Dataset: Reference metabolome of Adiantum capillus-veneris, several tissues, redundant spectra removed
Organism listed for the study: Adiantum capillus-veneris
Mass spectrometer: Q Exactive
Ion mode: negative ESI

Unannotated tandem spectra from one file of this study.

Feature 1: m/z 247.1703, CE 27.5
231.1384   1
247.1702   100

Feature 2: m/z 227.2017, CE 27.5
183.1387   1
227.2016   100

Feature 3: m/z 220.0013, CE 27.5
61.9884   2
104.0269   100
105.0299   3
120.0218   13
123.0090   3
148.0167   58
149.0197   2
176.0116   22
192.0064   10
220.0013   90

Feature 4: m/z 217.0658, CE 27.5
59.0138   13
96.9602   1
117.0349   1
124.8913   1
145.0294   1
173.0602   1
174.9925   3
189.0708   1
217.0658   100

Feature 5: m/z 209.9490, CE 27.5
61.9883   100
209.9490   30

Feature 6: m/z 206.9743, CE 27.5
61.9883   100
162.9847   1
177.0190   1
192.0426   1
206.9744   7

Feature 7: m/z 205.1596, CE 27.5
189.1286   2
205.1596   100

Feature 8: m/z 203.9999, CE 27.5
59.0138   3
60.0172   1
61.9883   100

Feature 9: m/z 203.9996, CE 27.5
59.0138   4
60.0172   2
61.9883   100

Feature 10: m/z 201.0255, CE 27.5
59.0138   100
61.9883   3
71.0138   3
88.0406   2
99.0563   2
157.0354   6
159.0148   3
175.0280   5
176.0054   2
201.0252   12

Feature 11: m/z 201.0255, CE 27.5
59.0138   100
157.0355   6
159.0148   1
201.0255   11

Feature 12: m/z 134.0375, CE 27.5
75.0086   10
106.0427   4
107.0828   4
116.0076   9
134.0378   100

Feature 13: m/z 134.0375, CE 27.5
75.0086   10
106.0427   4
107.0828   4
116.0076   9
134.0378   100

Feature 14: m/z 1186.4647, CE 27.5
148.0405   13
150.0560   14
174.0433   16
190.0746   20
231.0774   13
232.0851   28
382.1770   13
454.1982   52
617.2611   100
618.2643   11

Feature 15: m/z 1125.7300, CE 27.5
89.0245   4
101.0245   3
113.0247   2
235.0825   3
255.2327   12
397.1349   39
415.1457   11
471.3481   100
472.3515   8
653.3751   11

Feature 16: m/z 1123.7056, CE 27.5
78.9590   16
110.9853   8
161.0245   3
167.0115   9
185.0220   2
255.2328   100
256.2363   3
423.2516   81
424.2549   3
699.4470   8

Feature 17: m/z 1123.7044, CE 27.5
78.9591   14
110.9854   8
133.0296   4
135.0453   8
161.0244   12
167.0115   8
179.0349   4
255.2328   100
423.2516   62
699.4471   27

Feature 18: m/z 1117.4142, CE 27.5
150.0561   17
174.0433   14
190.0746   15
232.0853   19
244.0826   10
452.1825   10
632.2459   39
633.2554   14
795.3093   100
796.3117   9

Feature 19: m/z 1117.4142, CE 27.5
150.0561   17
174.0433   14
190.0746   15
232.0853   19
244.0826   10
452.1825   10
632.2459   39
633.2554   14
795.3093   100
796.3117   9

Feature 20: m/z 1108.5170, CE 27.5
85.0296   3
89.0245   4
101.0244   6
113.0245   4
455.3540   2
617.4080   2
659.4136   2
839.4731   2
1001.5322   100
1002.5367   13

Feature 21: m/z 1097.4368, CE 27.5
214.0873   19
240.1032   1
268.1341   16
284.1653   2
297.1131   3
300.1603   100
301.1635   4
342.1708   7
345.1344   2
375.1447   2

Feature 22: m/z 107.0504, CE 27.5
79.0552   2
80.0269   2
107.0503   100

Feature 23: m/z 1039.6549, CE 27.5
119.0502   1
170.0042   1
183.0120   32
184.0164   1
339.1997   100
340.2029   5

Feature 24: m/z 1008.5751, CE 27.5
258.8386   94
380.0080   100
394.7064   79
416.7513   78
708.9233   98
873.4083   94

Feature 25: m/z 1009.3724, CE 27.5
148.0405   13
150.0560   14
174.0432   17
190.0746   19
231.0774   11
232.0851   24
382.1767   12
454.1981   54
617.2610   100
618.2647   9

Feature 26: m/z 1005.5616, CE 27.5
183.0120   30
184.0194   2
216.0098   2
311.1685   100
312.1717   5
